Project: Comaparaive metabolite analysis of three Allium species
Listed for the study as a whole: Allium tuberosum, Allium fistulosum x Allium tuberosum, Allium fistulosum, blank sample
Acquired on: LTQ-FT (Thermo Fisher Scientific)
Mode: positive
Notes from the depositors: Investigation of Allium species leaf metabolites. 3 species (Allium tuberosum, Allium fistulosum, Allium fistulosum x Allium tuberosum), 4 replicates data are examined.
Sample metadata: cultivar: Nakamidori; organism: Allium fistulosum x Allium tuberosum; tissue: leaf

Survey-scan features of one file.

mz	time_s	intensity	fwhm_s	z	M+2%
609.289	550	4.4e4	100	-	-
315.093	550	2.0e4	41	-	-
463.130	551	6.0e4	64	-	-
266.232	551	3.0e4	18	-	-
224.012	551	3.0e4	40	-	-
1118.721	556	2.9e4	141	-	-
274.006	559	1.9e4	19	-	-
235.180	562	1.0e5	21	-	-
224.012	562	2.8e4	44	-	-
391.284	562	2.6e4	307	-	-
609.259	564	2.6e4	72	-	-
274.006	566	2.0e4	10	-	-
182.985	566	1.7e4	18	-	-
810.895	567	2.1e4	38	-	-
235.180	574	1.0e5	31	-	-
540.612	574	2.2e4	150	-	-
810.875	574	2.2e4	117	-	-
469.353	576	3.1e4	89	-	-
266.232	581	3.3e4	38	-	-
182.985	581	1.8e4	28	-	-
274.006	582	2.1e4	25	-	-
811.918	589	3.6e4	123	-	-
195.087	592	2.7e4	12	-	-
266.233	595	2.8e4	12	-	-
294.264	599	2.4e4	40	-	-
249.207	604	3.1e4	8	-	-
274.006	604	2.2e4	25	-	-
235.180	609	1.0e5	20	-	-
207.159	609	1.5e4	7	-	-
810.373	611	2.6e4	120	-	-
250.991	611	2.4e4	33	-	-
205.067	614	6.8e4	6	-	-
235.181	617	8.9e4	8	-	-
348.070	617	3.7e4	5	-	-
198.185	617	1.6e4	73	-	-
224.012	619	2.4e4	36	-	-
810.934	619	2.1e4	108	-	-
222.061	619	1.8e4	8	-	-
333.985	623	2.6e4	6	-	-
646.067	625	1.8e4	18	-	-
379.001	625	1.5e4	9	-	-
210.061	626	8.9e4	11	-	-
380.032	626	7.3e4	73	1	-
647.075	626	4.5e4	16	-	-
333.985	626	3.6e4	27	-	-
287.980	626	2.9e4	19	-	-
438.971	626	1.7e4	10	-	-
683.918	626	1.7e4	8	-	-
208.064	626	1.6e4	32	-	-
630.000	628	9.1e4	11	-	-
823.035	628	8.4e4	8	1	-
402.088	628	5.1e4	10	-	-
875.946	628	4.8e4	10	-	-
374.108	628	3.6e4	13	-	-
409.019	628	3.3e4	14	-	-
1206.080	628	2.5e4	6	-	-
801.307	628	2.1e4	11	-	-
423.017	628	1.8e4	6	-	-
210.061	630	9.8e4	11	-	-
329.007	630	8.2e4	26	-	-
906.429	630	5.2e4	18	2	-
249.206	630	4.3e4	77	-	-
195.088	630	3.1e4	49	-	-
230.990	630	2.6e4	11	-	-
437.979	630	2.2e4	13	-	-
1067.972	630	1.9e4	8	-	-
234.061	630	1.6e4	8	-	-
647.027	630	1.6e4	13	-	-
464.130	630	1.5e4	61	-	-
239.112	631	5.7e4	11	-	-
485.059	631	4.0e4	11	-	-
676.078	631	2.8e4	8	1	-
907.430	631	2.4e4	19	-	-
436.985	631	2.4e4	11	-	-
294.264	631	2.2e4	106	-	-
484.051	631	2.1e4	10	-	-
619.044	631	1.8e4	18	-	-
370.073	631	1.7e4	11	-	-
256.139	633	4.0e4	11	-	-
333.987	633	3.0e4	10	-	-
266.232	638	2.6e4	19	-	-
182.081	641	2.5e4	38	-	-
236.184	641	1.7e4	19	-	-
224.012	644	3.0e4	15	-	-
274.006	648	1.9e4	11	-	-
332.977	648	1.6e4	37	-	-
235.180	649	9.8e4	16	-	-
810.432	652	2.2e4	8	-	-
274.006	655	2.4e4	9	-	-
250.991	655	1.6e4	22	-	-
195.088	658	3.2e4	25	-	-
370.073	658	2.8e4	11	-	-
235.181	660	9.5e4	9	-	-
274.006	663	2.5e4	6	-	-
540.946	664	2.2e4	23	-	-
235.180	666	1.1e5	22	-	-
171.076	666	1.6e4	9	-	-
235.180	667	1.0e5	15	-	-
332.134	669	6.6e4	13	-	-
250.991	669	1.7e4	6	-	-
609.259	676	2.6e4	39	-	-
810.934	676	2.1e4	50	-	-
1119.724	678	1.6e4	61	-	-
193.554	681	4.4e4	7	-	-
469.353	681	3.4e4	102	-	-
308.019	683	2.3e4	20	-	-
455.048	683	2.2e4	22	-	-
223.108	683	1.8e4	30	-	-
611.286	685	2.4e4	172	-	-
540.946	685	2.1e4	35	-	-
235.180	687	1.2e5	17	-	-
277.088	687	9.1e4	13	2	-
226.128	687	5.9e4	15	-	-
810.433	687	2.4e4	30	-	-
1146.752	687	1.9e4	20	1	-
470.114	687	1.8e4	9	-	-
417.197	688	8.5e4	11	-	-
380.032	688	7.6e4	132	-	-
547.700	688	7.6e4	7	-	-
756.298	688	7.5e4	7	-	-
678.203	688	7.2e4	11	1	-
652.251	688	6.1e4	7	2	-
662.135	688	6.0e4	15	1	-
350.053	688	5.5e4	16	-	-
540.170	688	4.3e4	11	-	-
516.113	688	4.3e4	11	-	-
454.040	688	3.4e4	20	-	-
547.206	688	3.3e4	11	-	-
1118.721	688	2.7e4	68	-	-
256.575	688	2.6e4	15	-	-
443.652	688	2.5e4	9	-	-
390.176	688	2.3e4	9	-	-
533.166	688	2.0e4	9	-	-
349.045	690	5.5e4	20	-	-
517.122	690	4.3e4	15	-	-
309.026	690	2.4e4	16	-	-
195.088	690	2.4e4	20	-	-
223.108	690	1.9e4	20	-	-
193.554	692	5.3e4	17	-	-
173.128	698	2.3e4	9	-	-
540.611	700	2.4e4	11	-	-
198.185	703	1.9e4	35	-	-
224.012	705	3.3e4	26	-	-
173.128	707	4.9e4	7	-	-
173.128	710	5.6e4	18	-	-
195.088	714	2.4e4	34	-	-
274.006	721	4.7e4	36	-	-
253.128	723	4.5e4	7	-	-
270.155	723	3.5e4	7	-	-
307.083	723	1.6e4	20	-	-
208.064	725	6.9e4	7	-	-
224.012	727	4.1e4	25	-	-
540.946	727	1.7e4	20	-	-
235.180	728	1.2e5	23	-	-
811.918	730	3.6e4	112	-	-
268.061	730	1.5e4	43	-	-
294.264	736	1.9e4	13	-	-
810.431	738	1.7e4	12	-	-
235.181	741	7.8e4	14	-	-
182.081	741	4.8e4	5	-	-
173.129	741	4.3e4	12	-	-
912.353	741	3.5e4	14	-	-
223.107	743	7.3e4	5	-	-
173.127	743	4.3e4	10	-	-
380.300	743	3.8e4	12	-	-
132.102	743	2.9e4	9	-	-
142.097	743	1.5e4	46	-	-
268.099	744	4.4e4	5	-	-
962.332	744	3.7e4	7	-	-
173.126	744	3.5e4	9	-	-
582.206	744	2.0e4	31	-	-
338.253	744	1.6e4	12	-	-
132.102	748	2.1e4	15	-	-
610.210	748	2.0e4	24	-	-
224.012	751	4.5e4	11	-	-
195.087	751	2.2e4	9	-	-
612.207	751	2.0e4	25	-	-
781.259	753	6.2e4	26	1	-
249.206	753	3.1e4	11	-	-
798.285	755	3.4e4	25	1	-
480.156	757	1.5e4	15	-	-
274.006	759	5.0e4	31	-	-
270.154	761	2.4e4	10	-	-
390.212	765	3.6e4	9	-	-
1495.683	765	1.8e4	15	-	-
811.377	765	1.7e4	36	-	-
132.102	767	4.6e4	7	-	-
380.300	767	4.4e4	13	-	-
912.352	767	3.9e4	7	-	-
384.222	767	2.6e4	11	-	-
910.337	769	2.7e4	13	-	-
376.029	769	1.7e4	19	-	-
235.180	776	1.1e5	34	-	-
195.088	776	2.2e4	32	-	-
540.946	776	2.0e4	36	-	-
253.128	778	5.9e4	8	-	-
142.097	780	1.8e4	17	-	-
266.232	782	2.9e4	27	-	-
796.270	784	5.7e4	20	1	-
779.244	784	5.1e4	16	1	-
